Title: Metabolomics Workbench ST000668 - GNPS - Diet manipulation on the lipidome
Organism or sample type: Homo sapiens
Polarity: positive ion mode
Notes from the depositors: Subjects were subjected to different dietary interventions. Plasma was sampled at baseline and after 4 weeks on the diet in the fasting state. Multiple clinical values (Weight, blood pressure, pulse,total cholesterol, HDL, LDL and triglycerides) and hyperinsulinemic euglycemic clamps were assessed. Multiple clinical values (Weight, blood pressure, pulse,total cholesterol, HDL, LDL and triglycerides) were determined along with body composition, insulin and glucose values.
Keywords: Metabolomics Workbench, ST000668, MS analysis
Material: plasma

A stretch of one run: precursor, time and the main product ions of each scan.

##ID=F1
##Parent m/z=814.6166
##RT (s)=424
No. m/e rel_int
1 811.6031 100
2 184.0733 47
3 814.6179 47
4 185.0757 10
//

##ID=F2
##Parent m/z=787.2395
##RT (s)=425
No. m/e rel_int
1 184.0727 100
2 185.0750 23
3 785.0806 12
4 124.9996 7
5 784.5809 5
6 184.9600 5
7 86.0976 3
//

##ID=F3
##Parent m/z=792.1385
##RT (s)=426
No. m/e rel_int
1 789.6068 100
2 184.0725 20
3 185.0755 5
4 186.0771 4
5 651.5300 3
//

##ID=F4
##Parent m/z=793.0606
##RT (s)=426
No. m/e rel_int
1 789.6078 100
2 184.0722 23
3 651.5322 16
//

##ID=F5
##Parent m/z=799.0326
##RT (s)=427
No. m/e rel_int
1 184.0723 100
2 792.5862 95
3 789.6063 89
4 793.5875 36
5 787.5996 23
6 786.5978 18
7 651.5312 16
8 788.6027 13
9 185.0759 11
10 794.5970 6
//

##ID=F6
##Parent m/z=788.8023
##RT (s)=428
No. m/e rel_int
1 184.0732 100
2 185.0759 38
3 186.0776 17
4 786.0786 9
5 774.5984 8
//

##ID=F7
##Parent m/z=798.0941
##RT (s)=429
No. m/e rel_int
1 788.6049 100
2 184.0732 62
3 786.5957 19
4 787.6002 18
5 185.0762 12
6 186.0778 4
//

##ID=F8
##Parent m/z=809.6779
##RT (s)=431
No. m/e rel_int
1 184.0731 100
2 771.6216 66
3 750.5102 24
4 626.5178 17
5 786.5975 6
6 604.5340 4
7 807.0402 4
8 625.5137 3
//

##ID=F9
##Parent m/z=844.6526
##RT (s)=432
No. m/e rel_int
1 786.6001 100
2 844.6479 24
3 809.5895 21
4 809.6454 20
5 184.0731 18
6 810.5978 4
7 750.5099 4
//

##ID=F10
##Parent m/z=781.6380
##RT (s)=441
No. m/e rel_int
1 778.5721 100
2 759.6366 68
3 637.5546 42
4 722.5449 20
5 184.0733 17
6 387.2889 11
7 598.5506 10
8 361.2742 8
9 759.5795 6
10 392.2914 6
//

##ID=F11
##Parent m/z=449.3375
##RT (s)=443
No. m/e rel_int
1 149.0233 100
2 391.2829 25
3 167.0337 15
4 59.0625 15
5 279.1595 8
6 191.0687 8
7 209.0797 6
8 449.3355 4
//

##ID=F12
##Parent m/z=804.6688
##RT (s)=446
No. m/e rel_int
1 785.6509 100
2 184.0735 85
3 746.6043 11
4 767.6403 4
//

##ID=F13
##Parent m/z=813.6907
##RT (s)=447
No. m/e rel_int
1 184.0733 100
2 185.0761 26
3 811.0212 7
4 186.0774 5
5 785.6525 4
6 804.6064 3
//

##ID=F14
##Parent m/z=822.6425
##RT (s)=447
No. m/e rel_int
1 822.6343 100
2 184.0732 21
3 813.6212 16
4 764.6063 2
5 185.0760 1
6 820.0004 1
//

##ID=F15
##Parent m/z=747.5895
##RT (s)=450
No. m/e rel_int
1 184.0733 100
2 606.5536 56
3 185.0761 13
4 605.5520 4
//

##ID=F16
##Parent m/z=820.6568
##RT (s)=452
No. m/e rel_int
1 807.6343 100
2 762.6006 93
3 796.6223 83
4 184.0730 51
5 748.5603 26
6 624.5715 14
7 807.5667 10
//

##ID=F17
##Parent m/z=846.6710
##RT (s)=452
No. m/e rel_int
1 788.6158 100
2 820.6218 36
3 184.0731 24
4 762.5988 18
5 807.6339 7
6 796.6203 5
//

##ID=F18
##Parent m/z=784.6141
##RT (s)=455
No. m/e rel_int
1 773.6296 100
2 184.0732 86
3 725.5083 45
4 601.5143 27
5 579.5335 11
6 762.6016 7
7 782.0747 6
8 763.6055 5
9 146.9814 5
//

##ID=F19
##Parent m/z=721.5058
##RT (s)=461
No. m/e rel_int
1 721.5073 100
2 663.4545 89
3 607.3911 32
4 551.3293 27
5 495.2664 23
6 680.4781 8
7 59.0628 7
8 580.5380 7
9 439.2029 5
//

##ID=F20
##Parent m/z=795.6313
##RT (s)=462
No. m/e rel_int
1 795.6283 100
2 721.5057 58
3 663.4521 18
4 736.5593 17
5 612.5689 8
6 607.3902 6
7 184.0736 6
8 580.5375 5
9 551.3266 4
10 495.2661 3
//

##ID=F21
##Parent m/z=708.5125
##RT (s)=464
No. m/e rel_int
1 663.4521 100
2 601.5156 61
3 607.3898 44
4 708.5099 41
5 495.2656 38
6 551.3272 36
7 636.5551 28
8 339.2891 18
9 337.2734 16
10 619.5288 10
//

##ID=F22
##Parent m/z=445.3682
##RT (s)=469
No. m/e rel_int
1 413.2675 100
2 149.0258 43
3 391.2878 39
4 436.3390 13
5 279.1607 9
6 139.0725 8
7 171.0027 7
8 301.1472 7
9 279.1798 6
10 150.1082 6
//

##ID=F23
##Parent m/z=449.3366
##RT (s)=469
No. m/e rel_int
1 59.0625 100
2 413.2657 57
3 445.3669 23
4 149.0207 15
5 436.3461 13
6 391.2886 12
7 301.1390 9
8 209.0793 8
9 279.1503 4
10 339.2214 4
//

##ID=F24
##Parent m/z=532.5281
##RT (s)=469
No. m/e rel_int
1 413.2632 100
2 532.5219 45
3 151.0954 41
4 391.2832 39
5 436.3463 36
6 149.0201 30
7 515.4108 28
8 143.0152 25
9 449.3426 21
10 445.3714 19
//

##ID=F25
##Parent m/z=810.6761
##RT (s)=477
No. m/e rel_int
1 787.6677 100
2 184.0736 65
3 792.6707 43
4 751.5793 26
5 630.6171 19
6 627.5862 12
7 264.2683 9
8 612.6078 5
9 769.6569 4
10 787.6033 4
//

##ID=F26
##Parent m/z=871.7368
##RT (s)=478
No. m/e rel_int
1 835.6656 100
2 813.6845 80
3 776.5920 31
4 184.0727 16
5 652.5990 16
6 871.7361 12
7 810.6405 5
//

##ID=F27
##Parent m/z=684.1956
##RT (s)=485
No. m/e rel_int
1 603.5338 100
2 339.2899 86
3 684.2009 80
4 638.5707 48
5 429.0887 22
6 359.0280 15
7 355.0693 9
8 621.5478 9
9 239.0950 5
//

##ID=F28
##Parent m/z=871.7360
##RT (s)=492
No. m/e rel_int
1 835.6643 100
2 776.5911 32
3 652.5983 19
4 813.6807 19
5 184.0733 4
6 827.6969 3
7 871.7318 3
//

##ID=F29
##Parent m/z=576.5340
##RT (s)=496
No. m/e rel_int
1 553.4563 100
2 413.2641 96
3 576.5417 58
4 391.2848 23
5 436.3361 23
6 149.0235 10
7 475.2999 10
8 553.3969 8
9 133.1015 8
10 492.3104 8
//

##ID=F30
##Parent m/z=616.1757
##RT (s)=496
No. m/e rel_int
1 576.5386 100
2 553.4584 82
3 413.2671 75
4 616.1718 42
5 478.3883 25
6 391.2939 18
7 436.3402 12
8 301.1360 8
9 419.3514 8
10 576.3981 7
//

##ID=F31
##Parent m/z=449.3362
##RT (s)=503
No. m/e rel_int
1 149.0234 100
2 59.0626 32
3 391.2837 21
4 167.0336 11
5 279.1598 10
6 449.3407 6
7 191.0704 5
8 209.0824 5
//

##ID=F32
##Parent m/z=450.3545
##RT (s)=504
No. m/e rel_int
1 149.0230 100
2 391.2836 74
3 59.0626 59
4 209.0799 24
5 279.1579 19
6 167.0332 15
7 191.0697 15
8 60.0839 6
9 60.0654 4
//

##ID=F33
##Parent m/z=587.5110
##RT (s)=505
No. m/e rel_int
1 59.0628 100
2 429.3822 64
3 329.2201 57
4 165.0928 50
5 143.0159 49
6 587.5042 40
7 515.4082 28
8 532.3875 14
9 429.3663 8
10 175.1094 5
//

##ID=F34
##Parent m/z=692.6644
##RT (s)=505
No. m/e rel_int
1 429.3714 100
2 59.0626 67
3 692.6639 59
4 515.4076 43
5 165.0902 39
6 587.5195 38
7 329.2162 35
8 143.0182 27
9 532.4396 13
10 532.5340 13
//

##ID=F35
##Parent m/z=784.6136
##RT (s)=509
No. m/e rel_int
1 604.6005 100
2 264.2679 52
3 184.0726 20
4 622.6111 19
5 579.5333 14
6 586.5903 8
7 282.2789 8
8 337.2735 7
9 619.5258 7
10 252.2684 4
//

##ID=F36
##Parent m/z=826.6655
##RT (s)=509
No. m/e rel_int
1 816.7025 100
2 826.6683 61
3 184.0733 42
4 815.6953 8
5 185.0762 4
//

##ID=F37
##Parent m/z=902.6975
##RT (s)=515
No. m/e rel_int
1 902.6975 100
2 841.7126 43
3 837.6812 40
4 184.0725 22
5 778.6076 13
6 815.6952 6
7 654.6141 6
//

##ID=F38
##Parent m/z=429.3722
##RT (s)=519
No. m/e rel_int
1 429.3686 100
2 165.0896 74
3 163.1116 17
4 59.0619 13
5 57.0712 8
//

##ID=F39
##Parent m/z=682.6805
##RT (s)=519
No. m/e rel_int
1 59.0619 100
2 429.3727 95
3 682.6795 86
4 165.0909 35
5 429.2401 33
6 619.6260 11
7 191.1064 10
8 429.3128 7
9 665.4579 6
10 429.2877 5
//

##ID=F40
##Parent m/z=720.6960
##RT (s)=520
No. m/e rel_int
1 682.6774 100
2 429.3741 68
3 720.6990 55
4 59.0630 28
5 579.5342 21
6 619.6172 18
7 165.0912 16
8 184.0739 13
9 682.6415 11
10 429.2385 9
//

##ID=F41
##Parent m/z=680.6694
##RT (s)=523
No. m/e rel_int
1 663.4514 100
2 680.6619 66
3 607.3879 30
4 551.3267 24
5 495.2643 20
6 369.3499 7
7 370.3541 6
8 439.2016 6
9 645.5753 5
10 59.0625 5
//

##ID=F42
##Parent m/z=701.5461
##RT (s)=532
No. m/e rel_int
1 701.5467 100
2 369.3510 92
3 632.6330 51
4 696.6948 21
5 696.5953 14
6 650.6440 13
7 633.6336 13
8 679.5654 12
9 293.2107 10
10 311.2213 10
//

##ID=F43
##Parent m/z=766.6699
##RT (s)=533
No. m/e rel_int
1 703.5615 100
2 701.5441 37
3 766.6653 17
4 632.6303 10
5 369.3501 8
6 335.2178 7
7 184.0721 6
8 696.6946 4
9 650.6411 4
10 88.1132 3
//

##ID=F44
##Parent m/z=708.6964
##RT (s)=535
No. m/e rel_int
1 708.6966 100
2 672.6249 41
3 59.0629 17
4 579.5327 16
5 694.5368 3
6 632.6318 3
7 607.5654 2
//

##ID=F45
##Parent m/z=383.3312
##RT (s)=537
No. m/e rel_int
1 383.3302 100
2 195.0171 79
3 279.0929 74
4 149.0226 62
5 219.0562 60
6 177.0425 48
7 195.0522 46
8 237.0634 38
9 237.1002 24
10 177.0059 17
//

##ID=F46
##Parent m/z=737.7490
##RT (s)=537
No. m/e rel_int
1 737.7473 100
2 149.0229 44
3 88.1131 41
4 632.6317 15
5 391.2822 15
6 650.6451 7
7 167.0332 5
8 279.1589 5
9 264.2676 3
10 59.0624 3
//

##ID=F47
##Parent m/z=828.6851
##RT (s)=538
No. m/e rel_int
1 737.7480 100
2 828.6830 87
3 184.0728 21
4 632.6326 16
5 737.6177 14
6 650.6421 7
7 391.2849 5
8 264.2682 3
//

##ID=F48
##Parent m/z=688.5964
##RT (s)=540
No. m/e rel_int
1 647.4561 100
2 656.6503 41
3 688.6029 21
4 632.6317 8
//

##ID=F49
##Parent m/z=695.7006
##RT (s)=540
No. m/e rel_int
1 647.4581 100
2 632.6317 77
3 656.6483 48
4 688.5992 45
5 580.5377 27
6 650.6451 23
7 264.2681 22
8 614.6226 6
9 647.5556 4
10 695.6971 3
//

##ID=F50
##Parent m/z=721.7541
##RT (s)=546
No. m/e rel_int
1 646.6465 100
2 664.6590 22
3 692.6989 14
4 278.2825 12
5 628.6370 10
6 59.0625 9
7 721.7545 8
8 264.2677 4
9 692.6086 4
10 369.3508 4
//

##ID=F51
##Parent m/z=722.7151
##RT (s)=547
No. m/e rel_int
1 686.6380 100
2 722.7071 48
3 674.6376 31
4 369.3491 27
5 696.5892 22
6 59.0622 13
7 686.5563 9
8 696.6793 9
9 581.5405 8
10 633.6390 3
//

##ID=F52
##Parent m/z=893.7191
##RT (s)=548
No. m/e rel_int
1 893.7158 100
2 853.7269 43
3 888.7614 20
4 780.5528 17
5 597.4868 8
6 686.6417 6
7 722.7135 5
8 575.5005 4
9 888.6797 3
10 573.4860 3
//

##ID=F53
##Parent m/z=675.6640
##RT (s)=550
No. m/e rel_int
1 640.6282 100
2 647.4582 32
3 360.3521 20
4 675.6572 19
//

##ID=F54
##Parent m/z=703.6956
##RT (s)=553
No. m/e rel_int
1 680.6210 100
2 703.6966 34
3 579.5333 12
//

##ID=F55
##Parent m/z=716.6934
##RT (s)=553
No. m/e rel_int
1 680.6194 100
2 703.6951 47
3 716.6926 24
4 59.0627 21
5 579.5337 12
6 703.5684 11
7 184.0728 3
//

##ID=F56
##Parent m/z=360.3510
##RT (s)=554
No. m/e rel_int
1 360.3512 100
2 163.0751 21
3 57.0723 17
4 55.0556 10
5 163.0901 8
6 69.0710 6
7 71.0914 4
8 85.1024 4
9 67.0578 3
//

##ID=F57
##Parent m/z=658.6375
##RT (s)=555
No. m/e rel_int
1 149.0232 100
2 640.6279 99
3 360.3517 24
4 391.2836 22
5 369.3517 10
6 167.0332 8
7 279.1578 6
//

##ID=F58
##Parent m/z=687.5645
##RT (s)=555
No. m/e rel_int
1 369.3513 100
2 640.6269 84
3 664.6467 63
4 687.5679 62
5 671.5738 46
6 646.6478 20
7 360.3528 10
8 391.2835 7
9 303.2333 6
10 264.2653 5
//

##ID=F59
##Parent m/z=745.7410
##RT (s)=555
No. m/e rel_int
1 711.5675 100
2 687.5703 36
3 640.6279 23
4 369.3515 22
5 88.1132 18
6 664.6451 17
7 671.5782 12
8 745.7460 9
9 343.2232 8
10 646.6499 5
//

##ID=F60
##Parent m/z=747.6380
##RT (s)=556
No. m/e rel_int
1 711.5665 100
2 687.5675 41
3 640.6281 26
4 664.6502 24
5 747.6373 20
6 745.7430 19
7 369.3534 17
8 671.5780 12
9 59.0625 10
10 711.6487 7
//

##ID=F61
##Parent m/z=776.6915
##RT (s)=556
No. m/e rel_int
1 760.5829 100
2 711.5650 38
3 184.0727 35
4 687.5668 14
5 747.6365 11
6 640.6257 9
7 671.5847 7
8 745.7438 6
9 664.6480 6
10 369.3524 4
//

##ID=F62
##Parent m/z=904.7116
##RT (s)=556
No. m/e rel_int
1 786.6003 100
2 904.7151 30
3 184.0732 26
4 760.5839 19
5 711.5676 7
6 747.6384 3
//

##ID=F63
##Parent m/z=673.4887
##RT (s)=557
No. m/e rel_int
1 638.6144 100
2 370.3492 20
3 358.3369 20
4 371.3599 11
5 369.3560 11
6 371.3697 7
7 305.2402 4
8 149.1312 4
//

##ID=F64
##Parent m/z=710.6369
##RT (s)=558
No. m/e rel_int
1 369.3519 100
2 710.6406 57
3 696.5892 38
4 671.5753 11
5 367.3357 7
6 706.7054 6
7 706.6074 6
8 643.6367 5
9 692.6317 4
//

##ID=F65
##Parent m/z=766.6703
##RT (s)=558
No. m/e rel_int
1 710.6429 100
2 369.3514 96
3 766.6671 82
4 696.5933 31
5 88.1133 12
6 671.5724 9
7 367.3334 7
8 692.6349 7
9 706.6124 5
10 706.7048 5
//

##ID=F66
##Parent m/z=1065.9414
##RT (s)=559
No. m/e rel_int
1 391.2845 100
2 640.6271 58
3 766.6696 26
4 675.6631 24
5 1065.9392 21
6 710.6413 17
7 149.0233 10
8 369.3515 8
9 279.1595 6
10 766.5840 5
//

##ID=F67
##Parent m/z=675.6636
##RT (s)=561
No. m/e rel_int
1 640.6249 100
2 360.3515 56
3 675.6630 20
4 642.2792 10
5 658.6378 6
6 641.9114 4
7 642.4758 3
//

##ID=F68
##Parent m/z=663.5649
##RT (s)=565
No. m/e rel_int
1 369.3506 100
2 640.6268 77
3 367.3353 39
4 663.5668 31
5 536.4389 26
6 295.2247 21
7 360.3522 14
8 444.3815 13
9 277.2184 12
10 658.6479 8
//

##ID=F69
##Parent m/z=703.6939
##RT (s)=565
No. m/e rel_int
1 680.6201 100
2 687.5663 59
3 703.6932 21
4 369.3506 5
5 319.2241 5
//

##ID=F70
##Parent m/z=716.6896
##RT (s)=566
No. m/e rel_int
1 680.6202 100
2 687.5676 55
3 703.6929 23
4 703.5655 13
5 59.0630 10
6 716.6923 10
7 369.3509 4
8 184.0744 4
9 319.2276 3
//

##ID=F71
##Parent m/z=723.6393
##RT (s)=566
No. m/e rel_int
1 680.6197 100
2 721.6208 70
3 723.6380 46
4 687.5660 46
5 703.6969 23
6 59.0629 18
7 716.6914 18
8 703.5752 11
9 369.3552 7
10 721.4809 6
//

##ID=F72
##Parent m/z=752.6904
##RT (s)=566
No. m/e rel_int
1 680.6189 100
2 723.6385 77
3 752.6840 71
4 721.6253 65
5 687.5693 56
6 745.6244 41
7 703.6900 22
8 88.1128 19
9 716.6851 15
10 721.4841 9
//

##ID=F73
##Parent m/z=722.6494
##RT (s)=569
No. m/e rel_int
1 708.6237 100
2 579.5327 63
3 369.3513 62
4 59.0625 27
5 295.2272 16
6 694.5358 12
7 694.6362 7
8 663.5711 6
9 436.3409 5
10 277.2144 5
//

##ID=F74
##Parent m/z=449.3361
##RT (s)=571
No. m/e rel_int
1 413.2643 100
2 149.0225 82
3 59.0625 63
4 391.2812 29
5 167.0321 12
6 279.1581 10
7 209.0808 9
8 301.1402 7
9 191.0679 7
//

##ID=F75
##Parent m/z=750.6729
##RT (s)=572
No. m/e rel_int
1 750.6686 100
2 478.3867 56
3 413.2654 49
4 88.1129 40
5 492.4032 25
6 391.2864 16
7 149.0240 13
8 449.3371 10
9 419.2335 6
10 363.1771 5
//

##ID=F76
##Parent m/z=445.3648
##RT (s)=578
No. m/e rel_int
1 383.3323 100
2 279.0928 43
3 195.0160 42
4 195.0542 34
5 149.0216 30
6 445.3642 26
7 277.1011 23
8 219.0893 20
9 219.0557 20
10 177.0405 19
//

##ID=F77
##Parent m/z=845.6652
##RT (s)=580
No. m/e rel_int
1 840.7051 100
2 845.6629 88
3 813.6837 26
4 599.5019 12
5 758.5672 11
6 823.6807 9
7 787.6019 8
8 543.4407 8
9 545.4562 7
10 597.4858 6
//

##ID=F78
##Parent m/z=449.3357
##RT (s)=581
No. m/e rel_int
1 59.0627 100
2 130.1597 25
3 149.0225 18
4 449.3407 13
5 391.2795 9
6 436.3485 8
7 167.0366 7
8 149.0345 4
//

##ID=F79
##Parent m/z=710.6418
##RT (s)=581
No. m/e rel_int
1 391.2806 100
2 710.6443 68
3 419.3492 64
4 149.0211 58
5 475.4069 46
6 149.0618 41
7 130.1598 40
8 449.3402 39
9 548.5057 31
10 167.0325 20
//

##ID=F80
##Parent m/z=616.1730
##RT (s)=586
No. m/e rel_int
1 616.1762 100
2 557.1652 23
3 102.1280 3
4 185.1527 1
//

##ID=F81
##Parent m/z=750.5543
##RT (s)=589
No. m/e rel_int
1 579.5323 100
2 750.5582 25
3 492.4068 23
4 694.5354 20
5 279.0938 11
6 694.5983 11
7 475.2924 8
8 279.1114 7
9 237.0645 6
10 149.0228 5
//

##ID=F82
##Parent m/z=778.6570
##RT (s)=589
No. m/e rel_int
1 579.5346 100
2 778.6655 56
3 750.5603 48
4 492.4044 34
5 743.6172 32
6 750.6841 16
7 279.0926 15
8 694.5189 11
9 491.3402 10
10 694.5495 10
//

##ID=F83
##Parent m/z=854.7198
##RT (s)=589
No. m/e rel_int
1 854.7110 100
2 792.7007 54
3 579.5331 25
4 778.6714 20
5 743.6172 13
6 599.5023 11
7 495.4380 10
8 493.4237 10
9 575.4996 9
10 547.4727 9
//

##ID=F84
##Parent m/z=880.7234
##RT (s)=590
No. m/e rel_int
1 868.7365 100
2 571.4703 65
3 880.7249 60
4 573.4857 58
5 597.4853 52
6 851.7088 27
7 599.5006 20
8 595.4732 4
9 184.0726 4
10 833.6990 3
//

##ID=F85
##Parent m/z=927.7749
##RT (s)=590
No. m/e rel_int
1 880.7236 100
2 868.7361 52
3 927.7706 39
4 571.4707 20
5 573.4850 20
6 597.4861 20
7 851.7024 13
8 599.4983 10
9 184.0723 6
10 585.4861 4
//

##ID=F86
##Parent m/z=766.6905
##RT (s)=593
No. m/e rel_int
1 766.6841 100
2 493.4256 26
3 467.4072 19
4 577.5124 18
5 465.3850 13
6 549.4858 8
7 605.5526 7
8 184.0701 6
9 523.5101 5
10 467.4166 5
//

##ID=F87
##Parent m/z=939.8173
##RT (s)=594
No. m/e rel_int
1 935.7784 100
2 922.7800 56
3 939.8084 38
4 842.7214 18
5 88.1132 4
//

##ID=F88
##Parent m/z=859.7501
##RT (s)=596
No. m/e rel_int
1 856.7328 100
2 859.7448 51
3 823.6747 50
4 559.4698 22
5 599.5004 20
6 561.4843 15
7 597.4869 13
8 839.7091 9
9 59.0629 8
10 833.7308 4
//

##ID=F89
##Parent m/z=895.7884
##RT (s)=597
No. m/e rel_int
1 598.4907 100
2 878.7299 88
3 600.5059 75
4 597.4870 45
5 599.5023 34
6 888.7707 23
7 574.4897 16
8 596.4751 13
9 602.5211 12
10 601.5172 11
//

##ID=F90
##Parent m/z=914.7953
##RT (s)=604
No. m/e rel_int
1 599.5011 100
2 914.7903 56
3 603.5320 29
4 601.5163 26
5 597.4856 19
6 879.7389 18
7 896.7665 7
8 897.7466 6
9 88.1129 5
//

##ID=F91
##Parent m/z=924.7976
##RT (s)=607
No. m/e rel_int
1 924.7983 100
2 901.7250 33
3 911.7797 14
4 907.7602 2
5 627.5217 1
6 626.5219 1
//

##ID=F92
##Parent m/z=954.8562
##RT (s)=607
No. m/e rel_int
1 946.7838 100
2 954.8453 27
3 601.5167 21
4 649.5197 11
5 599.5027 11
6 929.7572 7
7 647.5025 7
8 102.1284 6
9 937.7954 4
10 625.5155 4
//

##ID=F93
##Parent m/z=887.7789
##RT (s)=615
No. m/e rel_int
1 884.7691 100
2 887.7805 56
3 599.5021 23
4 587.5014 20
5 575.5047 19
6 866.8304 13
7 867.7458 11
8 589.5195 10
9 885.2907 7
10 601.5173 7
//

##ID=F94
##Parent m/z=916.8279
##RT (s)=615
No. m/e rel_int
1 916.8257 100
2 890.8040 24
3 887.7780 21
4 88.1133 16
5 884.7701 15
6 605.5510 10
7 603.5311 8
8 575.5017 4
9 601.5190 4
10 577.5179 3
//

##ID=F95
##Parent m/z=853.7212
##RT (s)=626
No. m/e rel_int
1 369.3506 100
2 853.7222 41
3 688.5961 16
4 161.1316 3
//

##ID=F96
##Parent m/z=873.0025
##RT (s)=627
No. m/e rel_int
1 853.7228 100
2 369.3508 52
3 575.5013 23
4 599.5018 19
5 688.5965 13
6 577.5143 8
7 573.4863 7
8 855.7368 6
9 551.5001 5
10 601.5162 4
//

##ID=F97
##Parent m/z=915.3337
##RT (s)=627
No. m/e rel_int
1 915.3284 100
2 611.8781 44
3 879.7366 44
4 610.8712 41
5 612.8844 27
6 613.8903 10
7 609.8644 4
//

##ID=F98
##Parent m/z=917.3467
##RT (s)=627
No. m/e rel_int
1 917.3402 100
2 612.8828 94
3 613.8892 75
4 611.8782 28
5 614.8962 12
6 610.8714 11
7 915.3289 10
8 914.4026 3
//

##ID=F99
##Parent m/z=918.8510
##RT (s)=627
No. m/e rel_int
1 613.8893 100
2 614.8934 62
3 612.8828 35
4 918.8441 6
5 917.3417 4
6 615.8987 4
7 611.8772 3
//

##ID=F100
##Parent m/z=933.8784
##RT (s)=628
No. m/e rel_int
1 924.7966 100
2 603.5309 37
3 625.5141 15
4 907.7676 14
5 627.5312 11
6 623.5016 10
7 577.5156 9
8 651.5320 7
9 102.1286 5
10 925.3055 3
//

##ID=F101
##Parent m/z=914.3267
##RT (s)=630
No. m/e rel_int
1 914.3238 100
2 610.8721 23
3 609.8654 21
4 611.8782 17
5 836.7681 11
6 612.8830 9
7 563.5021 5
8 537.4865 4
9 613.8895 4
10 577.5168 3
//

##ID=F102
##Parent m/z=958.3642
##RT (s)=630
No. m/e rel_int
1 914.3241 100
2 610.8710 43
3 609.8635 39
4 611.8770 32
5 958.3703 20
6 612.8826 17
7 102.1289 15
8 613.8884 7
9 914.8118 4
//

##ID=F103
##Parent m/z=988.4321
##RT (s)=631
No. m/e rel_int
1 988.4282 100
2 958.8752 71
3 88.1138 15
4 959.3773 8
5 914.3239 8
6 958.3704 4
//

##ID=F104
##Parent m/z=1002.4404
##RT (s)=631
No. m/e rel_int
1 988.4288 100
2 1002.4412 45
3 958.8755 34
4 102.1287 11
5 959.3774 4
//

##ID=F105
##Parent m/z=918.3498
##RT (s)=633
No. m/e rel_int
1 918.3469 100
2 613.8892 82
3 614.8977 18
4 612.8848 17
5 601.5143 3
6 603.5303 3
//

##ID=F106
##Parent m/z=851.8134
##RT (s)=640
No. m/e rel_int
1 577.5191 100
2 578.5226 89
3 551.5035 57
4 552.5071 49
//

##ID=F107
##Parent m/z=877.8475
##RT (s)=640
No. m/e rel_int
1 578.5200 100
2 577.5167 76
3 604.5366 75
4 603.5334 46
5 576.5063 18
6 580.5362 17
7 579.5330 10
8 575.5029 10
9 851.7878 9
10 860.7781 8
//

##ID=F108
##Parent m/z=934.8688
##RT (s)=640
No. m/e rel_int
1 881.7555 100
2 920.8604 19
3 934.8778 11
4 578.5227 3
//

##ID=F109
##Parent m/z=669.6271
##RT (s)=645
No. m/e rel_int
1 370.3551 100
2 371.3586 89
3 669.6266 54
4 372.3618 38
5 369.3509 20
//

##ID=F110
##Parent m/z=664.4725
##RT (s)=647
No. m/e rel_int
1 649.5895 100
2 369.3503 35
3 361.3091 12
4 373.3094 7
5 562.4005 3
6 347.2932 3
//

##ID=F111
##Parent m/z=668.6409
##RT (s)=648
No. m/e rel_int
1 370.3552 100
2 371.3589 72
3 369.3518 40
//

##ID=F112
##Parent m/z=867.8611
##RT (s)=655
No. m/e rel_int
1 579.5298 100
2 580.5334 93
3 582.1084 8
4 582.2961 7
5 865.0378 5
6 582.4797 5
7 253.2522 4
8 578.6823 4
9 581.9417 4
10 581.5564 3
//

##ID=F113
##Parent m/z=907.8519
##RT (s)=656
No. m/e rel_int
1 907.8431 100
2 605.5480 45
3 904.8303 42
4 603.5327 29
5 607.5589 9
6 608.5621 6
7 59.0630 6
8 606.5474 5
9 577.5162 4
10 578.5197 4
//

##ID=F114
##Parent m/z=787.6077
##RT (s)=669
No. m/e rel_int
1 787.6007 100
2 478.3880 71
3 184.0724 44
4 391.2818 9
5 185.0753 4
6 279.1589 2
//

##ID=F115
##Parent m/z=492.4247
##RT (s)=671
No. m/e rel_int
1 102.1285 100
2 413.2659 30
//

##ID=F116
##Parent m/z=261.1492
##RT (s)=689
No. m/e rel_int
1 195.0132 100
2 177.0441 95
3 220.0812 71
4 196.0581 67
5 201.0619 65
6 244.1924 50
7 196.0180 47
8 160.0446 43
9 98.9757 38
10 177.0045 37
//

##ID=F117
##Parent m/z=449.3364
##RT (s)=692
No. m/e rel_int
1 59.0621 100
2 449.3393 77
//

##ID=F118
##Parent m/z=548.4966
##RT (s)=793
No. m/e rel_int
1 475.4142 100
2 419.3506 88
3 548.5020 78
4 149.0594 49
5 167.0703 13
6 531.4756 12
7 163.1113 11
8 531.4019 7
9 468.3878 6
10 451.3688 5
//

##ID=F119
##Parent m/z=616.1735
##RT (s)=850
No. m/e rel_int
1 616.1755 100
2 557.1607 16
3 599.4391 2
4 498.1370 1
5 102.1281 1
6 498.1565 1
7 175.1412 1
//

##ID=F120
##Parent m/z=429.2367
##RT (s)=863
No. m/e rel_int
1 429.2398 100
2 383.3324 23
3 165.0916 11
4 88.1113 1
5 177.0883 1
6 384.3380 1
//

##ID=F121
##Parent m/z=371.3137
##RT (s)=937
No. m/e rel_int
1 371.3185 100
2 59.0630 54
3 311.1251 17
4 268.2627 16
5 354.3742 12
6 147.0671 12
7 285.0624 11
8 284.1957 11
9 277.1837 8
10 259.1894 8
//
